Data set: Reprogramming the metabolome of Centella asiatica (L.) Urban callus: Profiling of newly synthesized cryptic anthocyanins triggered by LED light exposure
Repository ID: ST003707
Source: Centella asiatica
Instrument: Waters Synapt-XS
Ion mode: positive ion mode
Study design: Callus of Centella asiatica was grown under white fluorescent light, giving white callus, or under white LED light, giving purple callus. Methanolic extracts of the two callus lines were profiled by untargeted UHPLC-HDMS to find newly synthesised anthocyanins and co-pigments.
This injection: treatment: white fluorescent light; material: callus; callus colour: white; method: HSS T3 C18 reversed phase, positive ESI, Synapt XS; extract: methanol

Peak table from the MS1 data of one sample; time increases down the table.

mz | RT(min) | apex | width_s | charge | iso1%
248.194 | 13.61 | 3.5e2 | 6 | - | -
319.255 | 13.63 | 2.0e2 | 3 | - | -
359.275 | 13.64 | 4.3e2 | 3 | - | -
342.134 | 13.64 | 2.8e2 | 5 | - | -
225.157 | 13.64 | 1.9e2 | 3 | - | -
229.166 | 13.65 | 3.2e2 | 6 | - | -
224.149 | 13.66 | 3.5e2 | 14 | - | -
280.127 | 13.66 | 2.7e2 | 1 | - | -
194.136 | 13.66 | 2.3e2 | 10 | - | -
301.104 | 13.66 | 2.0e2 | 6 | - | -
199.198 | 13.66 | 2.8e2 | 11 | - | -
166.115 | 13.66 | 3.4e2 | 11 | - | -
225.154 | 13.66 | 2.1e2 | 2 | - | -
170.112 | 13.67 | 2.0e2 | 7 | - | -
351.247 | 13.68 | 2.4e2 | 2 | - | -
225.152 | 13.71 | 2.2e2 | 2 | - | -
354.318 | 13.71 | 5.4e2 | 32 | - | -
280.127 | 13.71 | 2.0e2 | 2 | - | -
342.130 | 13.71 | 2.6e2 | 3 | - | -
699.416 | 13.71 | 2.2e2 | 2 | - | -
575.557 | 13.71 | 2.1e2 | 4 | - | -
248.191 | 13.73 | 3.7e2 | 8 | - | -
337.269 | 13.73 | 2.0e2 | 2 | - | -
297.269 | 13.74 | 2.5e2 | 7 | - | -
575.564 | 13.74 | 3.1e2 | 3 | - | -
575.549 | 13.76 | 2.3e2 | 3 | - | -
166.117 | 13.77 | 2.4e2 | 1 | - | -
335.254 | 13.77 | 1.9e2 | 5 | - | -
337.262 | 13.77 | 2.1e2 | 9 | - | -
283.291 | 13.78 | 2.1e2 | 6 | - | -
225.154 | 13.80 | 1.9e2 | 5 | - | -
575.555 | 13.80 | 2.5e2 | 5 | - | -
229.168 | 13.82 | 2.7e2 | 2 | - | -
199.203 | 13.83 | 2.0e2 | 1 | - | -
267.294 | 13.83 | 1.9e2 | 9 | - | -
575.569 | 13.83 | 2.3e2 | 2 | - | -
225.157 | 13.83 | 2.3e2 | 4 | - | -
194.134 | 13.84 | 2.1e2 | 4 | - | -
354.318 | 13.84 | 5.1e2 | 9 | - | -
224.151 | 13.87 | 3.3e2 | 3 | - | -
199.199 | 13.87 | 2.5e2 | 9 | - | -
319.258 | 13.87 | 2.4e2 | 4 | - | -
288.280 | 13.88 | 3.3e2 | 3 | - | -
242.307 | 13.89 | 2.6e2 | 11 | - | -
297.267 | 13.89 | 2.1e2 | 4 | - | -
301.099 | 13.89 | 1.9e2 | 6 | - | -
207.144 | 13.89 | 1.9e2 | 8 | - | -
281.274 | 13.89 | 2.2e2 | 13 | - | -
170.111 | 13.89 | 3.6e2 | 2 | - | -
342.134 | 13.90 | 2.7e2 | 14 | - | -
403.389 | 13.90 | 2.2e2 | 2 | - | -
158.169 | 13.90 | 2.0e2 | 8 | - | -
575.560 | 13.90 | 2.8e2 | 6 | - | -
225.152 | 13.90 | 2.2e2 | 1 | - | -
335.250 | 13.90 | 2.0e2 | 9 | - | -
248.192 | 13.91 | 3.6e2 | 4 | - | -
194.134 | 13.91 | 2.1e2 | 3 | - | -
267.290 | 13.91 | 2.0e2 | 5 | - | -
242.310 | 13.91 | 2.0e2 | 3 | - | -
166.116 | 13.91 | 3.0e2 | 2 | - | -
224.150 | 13.92 | 2.8e2 | 2 | - | -
170.114 | 13.92 | 2.5e2 | 3 | - | -
242.306 | 13.93 | 2.4e2 | 6 | - | -
297.272 | 13.93 | 1.9e2 | 4 | - | -
166.113 | 13.94 | 3.1e2 | 2 | - | -
229.162 | 13.94 | 3.7e2 | 27 | - | -
227.222 | 13.94 | 2.9e2 | 3 | - | -
249.203 | 13.94 | 2.7e2 | 3 | - | -
187.143 | 13.95 | 3.2e2 | 3 | - | -
225.154 | 13.96 | 2.1e2 | 3 | - | -
319.252 | 13.97 | 2.0e2 | 7 | - | -
224.150 | 13.97 | 3.4e2 | 5 | - | -
337.263 | 13.97 | 2.3e2 | 3 | - | -
174.144 | 13.98 | 3.2e2 | 22 | - | -
224.158 | 13.98 | 2.0e2 | 2 | - | -
199.195 | 13.99 | 2.2e2 | 1 | - | -
267.294 | 13.99 | 2.1e2 | 4 | - | -
248.195 | 14.00 | 4.8e2 | 8 | - | -
575.551 | 14.00 | 2.7e2 | 1 | - | -
199.200 | 14.01 | 2.1e2 | 3 | - | -
575.561 | 14.02 | 3.3e2 | 4 | - | -
280.122 | 14.02 | 3.3e2 | 25 | - | -
170.115 | 14.02 | 2.0e2 | 3 | - | -
158.112 | 14.02 | 2.0e2 | 1 | - | -
281.277 | 14.03 | 2.0e2 | 4 | - | -
575.571 | 14.03 | 2.2e2 | 1 | - | -
224.147 | 14.03 | 2.4e2 | 4 | - | -
612.434 | 14.03 | 2.0e2 | 2 | - | -
447.291 | 14.03 | 1.9e2 | 4 | - | -
518.376 | 14.04 | 1.9e2 | 2 | - | -
656.465 | 14.04 | 2.3e2 | 2 | - | -
283.288 | 14.04 | 2.2e2 | 8 | - | -
166.110 | 14.05 | 3.0e2 | 4 | - | -
359.274 | 14.05 | 5.4e2 | 28 | - | -
337.266 | 14.05 | 1.9e2 | 3 | - | -
575.551 | 14.05 | 2.7e2 | 2 | 1 | 39
225.154 | 14.05 | 2.4e2 | 4 | - | -
224.151 | 14.06 | 2.5e2 | 3 | - | -
297.269 | 14.06 | 2.3e2 | 2 | - | -
335.279 | 14.06 | 2.1e2 | 1 | - | -
280.126 | 14.07 | 3.6e2 | 3 | - | -
447.296 | 14.08 | 3.0e2 | 8 | - | -
359.278 | 14.08 | 4.7e2 | 3 | - | -
319.255 | 14.08 | 1.9e2 | 9 | - | -
187.145 | 14.09 | 2.8e2 | 7 | - | -
335.289 | 14.09 | 2.5e2 | 7 | - | -
283.288 | 14.09 | 2.2e2 | 2 | - | -
301.100 | 14.09 | 2.1e2 | 7 | - | -
332.308 | 14.10 | 4.8e2 | 3 | - | -
229.164 | 14.10 | 3.0e2 | 4 | - | -
224.147 | 14.10 | 2.8e2 | 3 | - | -
337.261 | 14.10 | 2.2e2 | 5 | - | -
283.291 | 14.12 | 2.1e2 | 1 | - | -
206.160 | 14.12 | 1.9e2 | 3 | - | -
469.282 | 14.13 | 2.1e2 | 5 | - | -
217.128 | 14.13 | 2.0e2 | 5 | - | -
267.293 | 14.13 | 2.6e2 | 16 | - | -
217.124 | 14.14 | 2.1e2 | 7 | - | -
158.110 | 14.14 | 2.0e2 | 1 | - | -
575.560 | 14.15 | 3.6e2 | 8 | - | -
224.152 | 14.15 | 2.9e2 | 3 | - | -
230.162 | 14.15 | 2.8e2 | 6 | - | -
337.271 | 14.15 | 2.5e2 | 2 | - | -
229.166 | 14.15 | 2.8e2 | 2 | - | -
354.318 | 14.16 | 5.7e2 | 5 | - | -
399.324 | 14.16 | 4.6e2 | 2 | 1 | 19
225.152 | 14.16 | 2.0e2 | 6 | - | -
355.319 | 14.16 | 3.0e2 | 3 | - | -
166.112 | 14.16 | 2.7e2 | 2 | - | -
701.429 | 14.17 | 5.9e2 | 3 | 1 | 33
199.197 | 14.17 | 2.4e2 | 5 | - | -
359.274 | 14.18 | 4.6e2 | 4 | - | -
226.236 | 14.18 | 3.0e2 | 2 | - | -
281.274 | 14.18 | 1.9e2 | 5 | - | -
319.255 | 14.19 | 2.6e2 | 2 | - | -
170.113 | 14.19 | 2.4e2 | 2 | - | -
225.156 | 14.20 | 2.3e2 | 3 | - | -
358.402 | 14.20 | 2.5e2 | 2 | - | -
465.399 | 14.20 | 2.5e2 | 3 | - | -
530.430 | 14.21 | 4.1e2 | 1 | - | -
530.413 | 14.21 | 4.2e2 | 3 | - | -
207.143 | 14.21 | 2.0e2 | 5 | - | -
319.251 | 14.21 | 2.1e2 | 2 | - | -
508.432 | 14.22 | 4.4e2 | 2 | - | -
206.159 | 14.23 | 2.0e2 | 7 | - | -
242.305 | 14.23 | 3.0e2 | 15 | - | -
297.268 | 14.24 | 2.1e2 | 3 | - | -
478.337 | 14.24 | 1.9e2 | 2 | - | -
224.154 | 14.24 | 2.8e2 | 5 | - | -
174.144 | 14.25 | 3.1e2 | 10 | - | -
301.098 | 14.25 | 2.7e2 | 4 | - | -
267.289 | 14.25 | 2.4e2 | 1 | - | -
225.153 | 14.25 | 2.2e2 | 4 | - | -
281.275 | 14.26 | 2.8e2 | 4 | - | -
174.148 | 14.26 | 2.2e2 | 3 | - | -
359.275 | 14.27 | 6.4e2 | 8 | - | -
342.133 | 14.27 | 3.6e2 | 16 | - | -
199.201 | 14.27 | 2.6e2 | 3 | - | -
207.146 | 14.27 | 2.3e2 | 5 | - | -
225.157 | 14.29 | 2.7e2 | 3 | - | -
224.148 | 14.29 | 2.7e2 | 8 | - | -
321.265 | 14.29 | 2.0e2 | 3 | - | -
297.266 | 14.29 | 2.5e2 | 2 | - | -
166.115 | 14.30 | 2.4e2 | 1 | - | -
342.139 | 14.31 | 2.9e2 | 3 | - | -
354.316 | 14.31 | 5.4e2 | 4 | - | -
194.136 | 14.31 | 2.1e2 | 8 | - | -
283.282 | 14.32 | 2.0e2 | 2 | - | -
701.441 | 14.34 | 3.7e2 | 2 | 1 | 33
337.268 | 14.34 | 3.2e2 | 4 | - | -
319.248 | 14.34 | 2.1e2 | 7 | - | -
217.128 | 14.34 | 2.0e2 | 10 | - | -
355.322 | 14.34 | 2.3e2 | 3 | - | -
359.271 | 14.35 | 4.9e2 | 2 | - | -
281.270 | 14.35 | 2.4e2 | 2 | - | -
241.251 | 14.35 | 4.8e2 | 2 | - | -
280.123 | 14.35 | 3.2e2 | 13 | - | -
199.198 | 14.36 | 2.6e2 | 11 | - | -
230.162 | 14.38 | 2.9e2 | 6 | - | -
158.113 | 14.38 | 2.0e2 | 4 | - | -
281.273 | 14.39 | 2.6e2 | 11 | - | -
709.554 | 14.39 | 1.9e2 | 5 | - | -
337.264 | 14.39 | 2.5e2 | 9 | - | -
430.425 | 14.40 | 4.7e2 | 1 | 1 | 36
342.135 | 14.40 | 3.2e2 | 4 | - | -
224.154 | 14.41 | 2.8e2 | 2 | - | -
431.435 | 14.41 | 1.9e2 | 2 | - | -
430.438 | 14.41 | 3.5e2 | 2 | - | -
301.108 | 14.42 | 2.1e2 | 3 | - | -
194.136 | 14.42 | 2.0e2 | 4 | - | -
355.325 | 14.42 | 2.4e2 | 2 | - | -
319.252 | 14.42 | 2.3e2 | 3 | - | -
229.162 | 14.43 | 4.0e2 | 18 | - | -
242.308 | 14.43 | 3.2e2 | 14 | - | -
267.294 | 14.43 | 3.0e2 | 13 | - | -
217.123 | 14.43 | 2.0e2 | 2 | - | -
575.559 | 14.44 | 4.4e2 | 10 | 1 | 41
297.268 | 14.44 | 1.9e2 | 4 | - | -
224.149 | 14.44 | 3.1e2 | 6 | - | -
225.159 | 14.45 | 2.0e2 | 3 | - | -
709.546 | 14.46 | 1.9e2 | 2 | - | -
359.266 | 14.47 | 5.2e2 | 1 | - | -
283.292 | 14.47 | 2.8e2 | 2 | - | -
281.279 | 14.47 | 2.2e2 | 2 | - | -
206.161 | 14.47 | 1.9e2 | 11 | - | -
230.159 | 14.48 | 2.1e2 | 3 | - | -
709.530 | 14.48 | 1.9e2 | 4 | 1 | 44
207.149 | 14.48 | 2.2e2 | 6 | - | -
241.199 | 14.50 | 2.9e2 | 3 | - | -
199.201 | 14.50 | 2.8e2 | 1 | - | -
337.266 | 14.50 | 2.8e2 | 4 | - | -
576.565 | 14.52 | 2.2e2 | 7 | - | -
399.390 | 14.52 | 2.1e2 | 2 | - | -
342.135 | 14.52 | 3.3e2 | 6 | - | -
170.112 | 14.53 | 3.0e2 | 21 | - | -
199.199 | 14.53 | 2.7e2 | 3 | - | -
230.164 | 14.53 | 2.6e2 | 7 | - | -
709.542 | 14.53 | 2.6e2 | 3 | 1 | 42
207.144 | 14.53 | 2.2e2 | 4 | - | -
520.391 | 14.54 | 6.3e2 | 3 | 1 | 31
229.165 | 14.54 | 3.2e2 | 4 | - | -
267.293 | 14.54 | 3.2e2 | 5 | - | -
337.270 | 14.54 | 2.3e2 | 4 | - | -
283.290 | 14.55 | 2.3e2 | 4 | - | -
225.156 | 14.55 | 2.2e2 | 4 | - | -
319.252 | 14.55 | 2.1e2 | 3 | - | -
301.100 | 14.55 | 2.4e2 | 9 | - | -
224.172 | 14.55 | 2.3e2 | 2 | - | -
447.288 | 14.55 | 2.0e2 | 5 | - | -
542.372 | 14.55 | 2.0e2 | 2 | - | -
319.256 | 14.56 | 2.9e2 | 2 | - | -
709.525 | 14.58 | 2.2e2 | 2 | - | -
576.550 | 14.58 | 2.3e2 | 2 | - | -
439.294 | 14.59 | 6.3e2 | 2 | - | -
297.268 | 14.59 | 2.6e2 | 6 | - | -
224.152 | 14.59 | 3.3e2 | 10 | - | -
187.142 | 14.60 | 3.2e2 | 3 | - | -
297.273 | 14.60 | 2.3e2 | 1 | - | -
327.109 | 14.60 | 4.9e2 | 2 | - | -
342.128 | 14.60 | 3.1e2 | 4 | - | -
301.101 | 14.60 | 2.5e2 | 5 | - | -
709.545 | 14.61 | 2.9e2 | 7 | 1 | 40
337.268 | 14.61 | 2.1e2 | 1 | - | -
206.161 | 14.61 | 2.0e2 | 8 | - | -
283.287 | 14.62 | 2.1e2 | 5 | - | -
342.143 | 14.63 | 2.5e2 | 4 | - | -
166.114 | 14.63 | 4.4e2 | 15 | - | -
230.160 | 14.63 | 2.5e2 | 2 | - | -
225.154 | 14.63 | 2.3e2 | 5 | - | -
267.290 | 14.64 | 2.6e2 | 8 | - | -
217.123 | 14.64 | 2.4e2 | 2 | - | -
280.122 | 14.64 | 3.8e2 | 3 | - | -
342.134 | 14.64 | 3.3e2 | 5 | - | -
225.159 | 14.64 | 2.5e2 | 2 | - | -
281.272 | 14.65 | 2.7e2 | 8 | - | -
337.263 | 14.65 | 2.2e2 | 4 | - | -
170.109 | 14.65 | 2.2e2 | 3 | - | -
337.277 | 14.65 | 2.1e2 | 2 | - | -
229.162 | 14.66 | 3.4e2 | 7 | - | -
207.146 | 14.66 | 2.4e2 | 4 | - | -
230.165 | 14.67 | 2.5e2 | 5 | - | -
297.269 | 14.68 | 3.2e2 | 9 | - | -
709.539 | 14.68 | 2.7e2 | 1 | - | -
576.563 | 14.68 | 2.5e2 | 5 | - | -
217.125 | 14.68 | 2.4e2 | 2 | - | -
194.135 | 14.68 | 2.2e2 | 11 | - | -
283.290 | 14.69 | 2.8e2 | 2 | - | -
242.305 | 14.69 | 2.8e2 | 5 | - | -
709.547 | 14.69 | 2.8e2 | 3 | - | -
360.273 | 14.70 | 2.1e2 | 3 | - | -
283.285 | 14.71 | 2.5e2 | 3 | - | -
207.143 | 14.71 | 2.4e2 | 7 | - | -
360.283 | 14.71 | 2.1e2 | 4 | - | -
337.264 | 14.72 | 2.6e2 | 8 | - | -
319.254 | 14.73 | 4.2e2 | 6 | - | -
404.343 | 14.73 | 2.3e2 | 3 | - | -
382.289 | 14.73 | 2.1e2 | 1 | - | -
280.125 | 14.73 | 2.8e2 | 1 | - | -
470.352 | 14.74 | 3.4e2 | 3 | - | -
426.322 | 14.74 | 4.5e2 | 3 | 1 | 41
342.134 | 14.74 | 4.0e2 | 11 | - | -
448.372 | 14.74 | 2.0e2 | 3 | - | -
330.131 | 14.76 | 2.0e2 | 2 | - | -
319.251 | 14.77 | 3.2e2 | 3 | - | -
576.566 | 14.77 | 2.8e2 | 1 | - | -
280.121 | 14.78 | 2.0e2 | 3 | - | -
224.149 | 14.79 | 2.4e2 | 6 | - | -
355.323 | 14.79 | 2.3e2 | 3 | - | -
206.159 | 14.79 | 2.0e2 | 4 | - | -
207.142 | 14.80 | 2.0e2 | 4 | - | -
709.530 | 14.81 | 2.9e2 | 3 | - | -
187.144 | 14.81 | 4.0e2 | 50 | - | -
319.256 | 14.81 | 2.6e2 | 2 | - | -
360.278 | 14.81 | 2.0e2 | 4 | - | -
281.273 | 14.82 | 2.6e2 | 1 | - | -
576.575 | 14.83 | 2.7e2 | 4 | 1 | 47
283.287 | 14.84 | 2.5e2 | 5 | - | -
230.162 | 14.85 | 3.4e2 | 13 | - | -
225.156 | 14.85 | 2.9e2 | 26 | - | -
355.318 | 14.85 | 1.9e2 | 4 | - | -
281.274 | 14.86 | 2.8e2 | 3 | - | -
539.371 | 14.87 | 2.8e2 | 2 | 1 | 35
170.109 | 14.87 | 2.7e2 | 3 | - | -
319.254 | 14.88 | 2.5e2 | 5 | - | -
297.268 | 14.88 | 2.2e2 | 5 | - | -
280.125 | 14.88 | 3.2e2 | 7 | - | -
301.101 | 14.89 | 2.7e2 | 9 | - | -
496.386 | 14.89 | 2.7e2 | 3 | - | -
207.139 | 14.89 | 2.1e2 | 1 | - | -
206.159 | 14.90 | 2.0e2 | 3 | - | -
576.556 | 14.90 | 3.1e2 | 3 | - | -
283.291 | 14.90 | 2.0e2 | 8 | - | -
194.136 | 14.90 | 1.9e2 | 10 | - | -
496.386 | 14.91 | 2.7e2 | 3 | - | -
187.149 | 14.91 | 3.2e2 | 2 | - | -
281.268 | 14.92 | 2.8e2 | 4 | - | -
224.152 | 14.92 | 2.2e2 | 2 | - | -
710.545 | 14.92 | 2.0e2 | 6 | - | -
230.163 | 14.93 | 3.1e2 | 2 | - | -
576.564 | 14.93 | 3.1e2 | 2 | - | -
301.101 | 14.94 | 2.4e2 | 6 | - | -
199.200 | 14.95 | 3.8e2 | 4 | - | -
158.112 | 14.95 | 1.9e2 | 9 | - | -
224.148 | 14.95 | 2.3e2 | 4 | - | -
281.275 | 14.95 | 2.2e2 | 4 | - | -
242.308 | 14.96 | 3.6e2 | 14 | - | -
206.161 | 14.96 | 2.0e2 | 3 | - | -
280.129 | 14.96 | 2.2e2 | 3 | - | -
522.412 | 14.96 | 2.1e2 | 3 | - | -
337.264 | 14.96 | 1.9e2 | 3 | - | -
277.206 | 14.97 | 5.2e2 | 3 | - | -
280.119 | 14.97 | 2.9e2 | 2 | - | -
229.163 | 14.97 | 4.2e2 | 24 | - | -
262.172 | 14.97 | 2.5e2 | 1 | - | -
342.135 | 14.98 | 4.2e2 | 11 | - | -
230.161 | 14.98 | 2.7e2 | 2 | - | -
170.109 | 14.98 | 2.4e2 | 3 | - | -
242.311 | 14.98 | 2.6e2 | 2 | - | -
174.145 | 14.99 | 3.5e2 | 54 | - | -
225.151 | 14.99 | 2.2e2 | 2 | - | -
709.532 | 15.00 | 3.0e2 | 2 | - | -
355.318 | 15.00 | 2.6e2 | 4 | - | -
337.268 | 15.00 | 2.3e2 | 1 | - | -
297.277 | 15.00 | 2.1e2 | 2 | - | -
230.160 | 15.01 | 3.4e2 | 1 | - | -
207.144 | 15.01 | 2.7e2 | 12 | - | -
313.263 | 15.01 | 5.4e2 | 3 | - | -
283.291 | 15.01 | 2.0e2 | 2 | - | -
313.266 | 15.02 | 4.5e2 | 2 | - | -
335.248 | 15.04 | 2.3e2 | 6 | - | -
230.163 | 15.04 | 2.7e2 | 2 | - | -
576.559 | 15.05 | 3.2e2 | 4 | - | -
687.550 | 15.05 | 2.0e2 | 3 | - | -
709.532 | 15.06 | 3.3e2 | 2 | - | -
360.343 | 15.06 | 2.0e2 | 2 | - | -
382.328 | 15.06 | 5.5e2 | 2 | - | -
342.134 | 15.06 | 3.8e2 | 5 | - | -
709.558 | 15.06 | 3.6e2 | 5 | - | -
360.283 | 15.06 | 2.2e2 | 3 | - | -
199.199 | 15.07 | 2.5e2 | 6 | - | -
355.322 | 15.07 | 2.2e2 | 4 | - | -
206.159 | 15.07 | 2.1e2 | 8 | - | -
283.287 | 15.07 | 2.0e2 | 4 | - | -
166.114 | 15.08 | 4.5e2 | 27 | - | -
230.161 | 15.08 | 3.1e2 | 6 | - | -
355.313 | 15.09 | 2.6e2 | 2 | - | -
710.546 | 15.09 | 2.4e2 | 8 | - | -
280.123 | 15.10 | 3.2e2 | 8 | - | -
355.254 | 15.11 | 5.5e2 | 2 | - | -
404.376 | 15.11 | 4.0e2 | 2 | 1 | 32
283.290 | 15.11 | 2.2e2 | 6 | - | -
404.371 | 15.11 | 3.7e2 | 2 | 1 | 35
448.407 | 15.11 | 2.8e2 | 2 | - | -
514.417 | 15.11 | 2.6e2 | 3 | - | -
207.148 | 15.11 | 2.4e2 | 3 | - | -
400.299 | 15.11 | 3.2e2 | 1 | - | -
514.424 | 15.11 | 3.0e2 | 2 | - | -
492.437 | 15.11 | 3.0e2 | 2 | - | -
427.369 | 15.11 | 2.2e2 | 3 | - | -
400.293 | 15.12 | 3.5e2 | 3 | - | -
396.284 | 15.12 | 2.2e2 | 2 | - | -
267.295 | 15.13 | 1.9e2 | 5 | - | -
242.307 | 15.14 | 3.6e2 | 14 | - | -
677.962 | 15.14 | 3.5e2 | 2 | 2 | 71
319.251 | 15.14 | 2.5e2 | 11 | - | -
655.953 | 15.14 | 4.3e2 | 2 | 2 | 82
342.135 | 15.14 | 3.6e2 | 2 | - | -
677.980 | 15.14 | 2.8e2 | 2 | - | -
207.144 | 15.14 | 2.5e2 | 8 | - | -
675.478 | 15.14 | 2.3e2 | 2 | 2 | 82
658.415 | 15.15 | 1.9e2 | 1 | 2 | 110
655.941 | 15.15 | 4.2e2 | 3 | 2 | 84
609.948 | 15.15 | 2.7e2 | 1 | - | -
199.202 | 15.15 | 2.6e2 | 3 | - | -
636.409 | 15.16 | 3.7e2 | 2 | 2 | 69
653.966 | 15.16 | 2.4e2 | 2 | - | -
633.931 | 15.16 | 6.1e2 | 2 | 2 | 79
280.122 | 15.16 | 3.5e2 | 3 | - | -
636.417 | 15.16 | 3.1e2 | 3 | 1 | 42
631.955 | 15.16 | 2.8e2 | 3 | 2 | 62
